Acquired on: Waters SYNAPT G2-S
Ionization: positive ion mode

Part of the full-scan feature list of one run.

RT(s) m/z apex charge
798 582.861 2.7e3 -
798 718.836 2.7e3 -
798 194.118 2.6e3 -
798 394.874 2.5e3 -
798 634.874 2.5e3 -
798 514.874 2.3e3 -
798 838.836 2.3e3 -
798 702.863 2.3e3 -
798 174.939 2.1e3 -
798 802.797 2.0e3 1
798 498.901 2.0e3 -
798 770.850 1.9e3 -
798 158.097 1.9e3 -
798 310.913 1.8e3 -
798 666.822 1.7e3 -
798 734.811 1.6e3 -
798 352.898 1.4e3 -
798 598.837 1.2e3 -
798 351.099 1.2e3 -
798 776.794 1.2e3 -
798 463.877 1.1e3 -
798 760.822 1.1e3 -
798 429.240 1.0e3 -
798 274.874 9.1e2 -
798 244.925 8.5e2 -
798 108.081 8.3e2 -
798 163.098 8.3e2 -
798 572.833 7.8e2 -
798 190.913 7.4e2 -
798 139.088 7.2e2 -
798 290.074 6.8e2 -
798 656.794 6.0e2 -
798 384.846 5.6e2 -
798 150.092 4.5e2 -
798 694.833 3.7e2 -
798 249.048 3.6e2 -
798 318.124 3.3e2 -
798 226.157 2.9e2 -
801 148.087 3.7e3 -
801 121.040 3.6e3 -
801 166.098 2.0e3 -
801 295.166 1.4e3 -
801 150.128 8.9e2 -
801 151.100 7.1e2 -
806 137.965 2.4e3 -
806 126.961 2.4e3 -
806 182.962 2.1e3 -
806 165.992 1.5e3 -
806 110.009 1.2e3 -
806 133.064 1.2e3 -
806 100.511 1.1e3 -
806 102.955 1.0e3 -
806 138.972 7.7e2 -
809 184.886 1.0e3 -
809 153.951 2.4e2 -
817 116.975 1.2e3 -
817 115.980 3.4e2 -
817 220.114 2.6e2 -
822 201.887 1.0e3 -
822 247.893 1.0e3 -
822 145.930 8.4e2 -
822 279.865 6.6e2 -
822 102.014 5.9e2 -
822 219.898 4.9e2 -
822 100.933 4.5e2 -
822 186.957 3.8e2 -
822 139.964 3.7e2 -
822 112.980 2.9e2 -
822 151.951 2.8e2 -
826 141.959 3.2e3 -
826 126.972 3.1e3 -
826 142.967 2.3e3 -
826 191.941 1.9e3 -
826 130.967 1.8e3 -
826 114.972 1.6e3 -
826 172.977 1.3e3 -
826 101.940 8.1e2 -
826 124.956 8.1e2 -
826 111.969 7.8e2 -
826 135.993 6.0e2 -
826 160.964 5.2e2 -
826 172.862 4.3e2 -
826 150.915 4.0e2 -
826 347.815 3.3e2 -
826 136.462 3.3e2 -
826 185.892 2.5e2 -
829 159.957 3.5e3 -
829 158.962 2.2e3 -
829 131.951 1.2e3 -
829 392.815 6.5e2 -
829 322.890 4.9e2 -
829 155.961 4.2e2 -
829 157.962 4.1e2 -
829 210.940 3.9e2 -
829 218.866 3.4e2 -
829 321.887 3.4e2 -
829 124.976 2.4e2 -
829 235.940 2.1e2 -
829 134.943 1.3e2 -
834 275.888 6.7e2 -
834 130.978 5.6e2 -
834 173.984 5.3e2 -
834 192.924 4.3e2 -
834 217.861 4.2e2 -
834 258.890 4.1e2 -
834 177.967 3.8e2 -
834 303.072 3.4e2 -
834 129.016 3.2e2 -
834 219.931 3.1e2 -
834 277.888 2.8e2 -
837 276.884 7.8e2 -
837 234.863 5.5e2 -
837 396.790 3.0e2 -
837 188.938 3.0e2 -
837 411.756 2.9e2 -
837 367.889 2.7e2 -
837 269.873 2.0e2 -
837 115.940 1.9e2 -
837 143.969 1.6e2 -
837 280.096 1.4e2 -
837 284.903 1.3e2 -
841 112.957 2.1e3 -
841 167.918 1.9e3 -
841 192.949 1.4e3 -
841 262.858 1.1e3 -
841 227.884 5.4e2 -
841 250.955 3.6e2 -
841 269.917 3.6e2 -
841 218.868 3.0e2 -
841 260.861 1.6e2 -
841 128.972 1.6e2 -
845 245.895 2.1e3 -
845 208.944 2.1e3 -
845 250.900 1.3e3 -
845 196.913 1.2e3 1
845 309.937 9.3e2 -
845 307.860 8.7e2 -
845 213.923 7.6e2 -
845 193.917 7.0e2 -
845 192.931 4.2e2 -
845 197.904 3.8e2 -
845 453.784 2.4e2 -
845 217.859 2.0e2 -
845 207.113 1.8e2 -
845 368.832 1.6e2 -
848 173.962 1.9e2 -
848 148.113 1.7e2 -
848 326.870 1.7e2 -
848 327.905 1.4e2 -
853 210.929 2.5e2 -
853 163.076 2.1e2 -
853 212.942 1.8e2 -
853 412.764 1.6e2 -
853 130.944 9.3e1 -
856 279.862 4.3e2 -
856 183.959 2.6e2 -
856 131.931 1.8e2 -
856 156.958 1.5e2 -
856 169.036 1.4e2 -
861 305.927 1.5e2 -
861 174.938 1.5e2 -
864 193.130 2.5e2 -
864 264.934 2.3e2 -
864 196.965 1.6e2 -
864 211.108 1.4e2 -
864 198.940 1.3e2 -
869 197.910 3.8e2 -
869 263.904 2.9e2 -
869 169.907 2.6e2 -
869 290.857 1.7e2 -
869 221.913 1.5e2 -
872 156.966 2.7e2 -
872 241.883 1.6e2 -
872 246.910 1.5e2 -
880 125.072 1.7e2 -
